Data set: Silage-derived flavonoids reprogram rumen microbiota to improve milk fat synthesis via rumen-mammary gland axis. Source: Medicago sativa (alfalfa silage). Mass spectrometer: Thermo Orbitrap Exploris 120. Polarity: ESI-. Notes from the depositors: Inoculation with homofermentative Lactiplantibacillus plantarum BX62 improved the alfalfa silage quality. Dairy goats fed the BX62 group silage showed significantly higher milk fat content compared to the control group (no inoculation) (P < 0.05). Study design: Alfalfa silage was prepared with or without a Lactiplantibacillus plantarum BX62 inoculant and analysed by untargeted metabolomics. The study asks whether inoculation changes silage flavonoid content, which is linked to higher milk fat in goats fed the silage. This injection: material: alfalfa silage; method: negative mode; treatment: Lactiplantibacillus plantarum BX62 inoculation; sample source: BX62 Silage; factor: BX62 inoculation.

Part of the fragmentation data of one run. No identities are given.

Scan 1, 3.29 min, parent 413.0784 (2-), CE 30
96.9597/90 98.9557/28 99.0084/12 113.0239/18
119.0497/15 145.0289/13 163.0393/44 193.0511/14
256.9961/29 257.9993/23 258.9932/17 269.0443/10
284.0309/12 299.0547/39 314.0417/26 329.0651/100
330.0682/16 333.0453/12

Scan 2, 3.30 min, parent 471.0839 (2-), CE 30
99.0084/3 113.0240/13 145.0289/7 163.0394/5
193.0345/6 269.0443/100 270.0475/14 351.0547/9
509.0760/14 527.0868/7 673.1224/8

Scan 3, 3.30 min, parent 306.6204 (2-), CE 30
115.0508/6 119.0498/100 120.0531/7 135.0446/88
136.0481/7 145.0289/16 161.0238/28 225.6051/12
233.6026/16 246.5919/44 247.0935/11 306.6205/41
315.1339/6 332.1602/23 358.1390/38 359.1419/7
478.1974/7 494.1916/10

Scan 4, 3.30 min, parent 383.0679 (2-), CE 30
85.0293/3 99.0084/7 113.0240/9 119.0498/11
145.0289/10 163.0394/36 175.0243/3 269.0443/100
270.0476/13 285.0390/4 333.0448/6 351.0547/5
497.0907/3

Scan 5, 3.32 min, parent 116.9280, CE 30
73.0292/14 74.0245/1 99.0084/2 99.9254/4
116.9280/100

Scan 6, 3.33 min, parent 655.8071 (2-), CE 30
161.0455/6 165.0552/5 301.0359/5 559.2755/5
624.7858/5 625.2939/100 625.7959/71 626.2966/31
939.4895/4 957.5035/20 958.5060/11 959.4934/5
1089.5437/15 1090.5509/7 1119.5548/5 1251.5940/71
1252.5986/52 1253.5997/23

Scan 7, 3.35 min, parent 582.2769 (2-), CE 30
122.8403/5 131.0344/6 152.0108/9 165.0549/6
195.0653/4 399.0911/14 417.1022/6 552.2660/16
552.7662/7 973.4961/12 974.4973/5 1105.5392/100
1106.5417/56 1107.5435/11

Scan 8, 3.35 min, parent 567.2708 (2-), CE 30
131.0343/10 143.0344/8 205.0707/11 537.2622/14
537.7628/6 557.7613/6 567.2785/61 631.3817/6
649.3934/6 763.4225/8 807.4144/8 808.4193/7
943.4863/10 953.4720/8 954.4735/8 1075.5276/100
1076.5303/51 1077.5333/12

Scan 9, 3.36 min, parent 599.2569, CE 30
119.0498/55 120.0531/8 135.0446/31 145.0289/12
161.0237/18 316.1673/12 317.1691/6 332.1603/14
342.1444/14 343.1478/6 358.1392/64 359.1424/30
452.2173/8 462.2016/14 463.2046/11 478.1964/48
479.1995/35 599.2583/100

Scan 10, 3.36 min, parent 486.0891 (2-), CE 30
103.0033/3 113.0240/31 145.0289/11 157.0136/6
163.0391/7 175.0237/7 193.0329/11 269.0444/70
270.0476/10 284.0314/25 285.0378/9 299.0547/100
300.0582/14 351.0552/17 509.0753/24 527.0870/11
673.1241/6 703.1378/5

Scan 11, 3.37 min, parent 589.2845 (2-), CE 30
124.3985/5 143.0342/3 161.0450/4 205.0711/4
559.2736/15 559.7748/9 957.5023/17 958.5049/8
1119.5535/100 1120.5570/55 1121.5588/14

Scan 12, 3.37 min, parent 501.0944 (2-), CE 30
113.0240/23 145.0289/13 152.0109/9 163.0395/8
175.0239/5 193.0335/9 299.0175/6 299.0550/16
314.0417/21 315.0478/10 329.0652/100 330.0684/18
351.0556/15 399.0911/7 428.0756/4 509.0756/18
527.0876/10 673.1218/8
